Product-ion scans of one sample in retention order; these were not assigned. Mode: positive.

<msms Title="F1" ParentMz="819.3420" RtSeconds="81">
<mz_array>819.3427 163.1074 176.0706 162.0760 160.0427 289.1401 193.0977 335.1056 337.1397 217.0643 144.0655 97.0281</mz_array>
<intensity_array>100 79 46 42 41 23 18 18 9 8 7 3</intensity_array>
</msms>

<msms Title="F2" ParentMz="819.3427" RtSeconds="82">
<mz_array>819.3437 163.1073 176.0704 162.0755 160.0422 289.1396 193.0971 335.1064 217.0636 144.0650 307.1501 114.0362 97.0269</mz_array>
<intensity_array>100 76 45 39 37 20 20 19 10 9 9 3 2</intensity_array>
</msms>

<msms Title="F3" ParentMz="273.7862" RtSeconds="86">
<mz_array>160.0420 163.1074 114.0365 91.0532 162.0757 97.0272 176.0706 144.0652 102.0535 84.0435 145.0969 120.0799 68.0478 128.0701</mz_array>
<intensity_array>100 81 79 51 38 20 19 18 15 14 12 7 6 5</intensity_array>
</msms>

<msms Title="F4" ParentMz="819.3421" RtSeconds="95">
<mz_array>819.3433 163.1073 176.0710 160.0427 162.0759 289.1401 335.1069 193.0973 217.0635 144.0654 307.1523 120.0642</mz_array>
<intensity_array>100 72 39 38 34 24 20 17 10 7 7 2</intensity_array>
</msms>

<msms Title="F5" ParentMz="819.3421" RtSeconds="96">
<mz_array>819.3416 163.1075 176.0705 162.0757 160.0428 289.1402 193.0972 335.1059 217.0648 144.0657 307.1514 120.0639 102.0543</mz_array>
<intensity_array>100 72 47 44 43 24 21 17 11 9 9 3 3</intensity_array>
</msms>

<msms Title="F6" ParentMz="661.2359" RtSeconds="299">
<mz_array>309.1265 174.0580 353.1170 128.0524 177.1021 263.1213 136.0758 100.0380</mz_array>
<intensity_array>100 40 17 11 8 6 4 2</intensity_array>
</msms>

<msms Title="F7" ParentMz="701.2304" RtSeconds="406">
<mz_array>367.1323 160.0428 335.1060 217.0642 90.0543 234.0605 200.0367</mz_array>
<intensity_array>100 79 22 22 10 5 5</intensity_array>
</msms>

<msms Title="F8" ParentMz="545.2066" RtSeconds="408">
<mz_array>353.1168 174.0585 128.0529 177.1012 217.0650 114.0370 91.0534</mz_array>
<intensity_array>100 45 21 9 9 7 4</intensity_array>
</msms>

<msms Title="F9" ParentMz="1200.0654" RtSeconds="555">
<mz_array>244.0932 357.1399 86.0958 470.2231 1198.3601</mz_array>
<intensity_array>100 96 56 48 30</intensity_array>
</msms>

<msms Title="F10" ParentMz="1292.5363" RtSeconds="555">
<mz_array>1292.5405 244.0932</mz_array>
<intensity_array>100 12</intensity_array>
</msms>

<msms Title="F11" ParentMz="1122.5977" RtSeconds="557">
<mz_array>1120.3328 244.0928 357.1409 86.0957 470.2254 120.0798 1119.2004 1119.4681 1118.9949 229.0818 246.1080 319.1981 102.0542 216.0985</mz_array>
<intensity_array>100 21 20 11 10 9 9 9 8 7 7 5 4 4</intensity_array>
</msms>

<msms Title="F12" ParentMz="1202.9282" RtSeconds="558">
<mz_array>1200.4279 1200.2833 357.1406 244.0922 86.0955 1199.3521 120.0797</mz_array>
<intensity_array>100 100 20 19 11 9 5</intensity_array>
</msms>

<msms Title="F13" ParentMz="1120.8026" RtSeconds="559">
<mz_array>244.0924 357.1408 86.0953 470.2229 120.0802 229.0819</mz_array>
<intensity_array>100 83 54 48 45 37</intensity_array>
</msms>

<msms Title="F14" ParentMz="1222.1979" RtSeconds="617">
<mz_array>441.1616</mz_array>
<intensity_array>100</intensity_array>
</msms>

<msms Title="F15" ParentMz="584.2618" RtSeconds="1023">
<mz_array>299.1392 584.2613 286.1312 227.1178 271.1086 211.0875</mz_array>
<intensity_array>100 24 15 7 4 2</intensity_array>
</msms>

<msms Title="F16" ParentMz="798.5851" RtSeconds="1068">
<mz_array>149.0228 391.2842 167.0334 413.2661 113.1317 184.0731 279.1590 261.1489 71.0839</mz_array>
<intensity_array>100 43 28 15 12 11 7 3 3</intensity_array>
</msms>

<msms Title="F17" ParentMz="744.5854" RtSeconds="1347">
<mz_array>184.0736 744.5902 86.0954</mz_array>
<intensity_array>100 14 4</intensity_array>
</msms>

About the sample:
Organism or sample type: Mus musculus
Mass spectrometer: impact II
Preparation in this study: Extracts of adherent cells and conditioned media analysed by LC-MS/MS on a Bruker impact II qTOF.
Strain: RAW264.7
Treatment: unexposed control
Material: cells
Time: 24 h post exposure
Data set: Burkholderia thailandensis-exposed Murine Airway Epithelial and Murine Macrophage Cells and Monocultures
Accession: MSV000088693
